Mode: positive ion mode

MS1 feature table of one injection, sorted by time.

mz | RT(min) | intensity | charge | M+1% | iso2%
169.978 | 8.50 | 1.5e1 | - | - | -
711.303 | 8.51 | 1.6e1 | - | - | -
159.967 | 8.52 | 1.2e1 | - | - | -
241.875 | 8.55 | 1.4e1 | - | - | -
186.955 | 8.56 | 4.6e1 | - | - | -
141.958 | 8.58 | 3.7e1 | - | - | -
102.017 | 8.58 | 2.1e1 | - | - | -
169.974 | 8.59 | 1.6e1 | - | - | -
128.954 | 8.60 | 5.6e1 | - | - | -
432.212 | 8.60 | 2.5e1 | - | - | -
387.158 | 8.62 | 2.6e1 | - | - | -
112.962 | 8.62 | 1.5e1 | - | - | -
1464.123 | 8.62 | 1.5e1 | - | - | -
158.002 | 8.63 | 3.5e1 | - | - | -
139.988 | 8.63 | 2.0e1 | - | - | -
182.974 | 8.63 | 1.9e1 | - | - | -
112.018 | 8.65 | 4.8e1 | - | - | -
159.968 | 8.65 | 1.2e1 | - | - | -
265.094 | 8.66 | 5.6e1 | - | - | -
241.884 | 8.66 | 1.4e1 | - | - | -
143.959 | 8.69 | 1.2e1 | - | - | -
476.249 | 8.69 | 1.2e1 | - | - | -
171.988 | 8.70 | 1.4e1 | - | - | -
536.292 | 8.73 | 1.6e1 | - | - | -
139.986 | 8.74 | 1.9e1 | - | - | -
241.870 | 8.75 | 1.5e1 | - | - | -
111.522 | 8.75 | 1.4e1 | - | - | -
115.964 | 8.76 | 1.7e1 | - | - | -
102.017 | 8.76 | 1.6e1 | - | - | -
184.980 | 8.76 | 1.4e1 | - | - | -
111.525 | 8.82 | 1.3e1 | - | - | -
111.985 | 8.83 | 2.6e1 | - | - | -
154.988 | 8.83 | 2.3e1 | - | - | -
139.989 | 8.84 | 1.8e1 | - | - | -
130.967 | 8.85 | 4.4e1 | - | - | -
143.964 | 8.85 | 1.5e1 | - | - | -
158.004 | 8.86 | 3.5e1 | - | - | -
476.245 | 8.86 | 1.6e1 | - | - | -
171.993 | 8.87 | 1.2e1 | - | - | -
115.967 | 8.89 | 2.0e1 | - | - | -
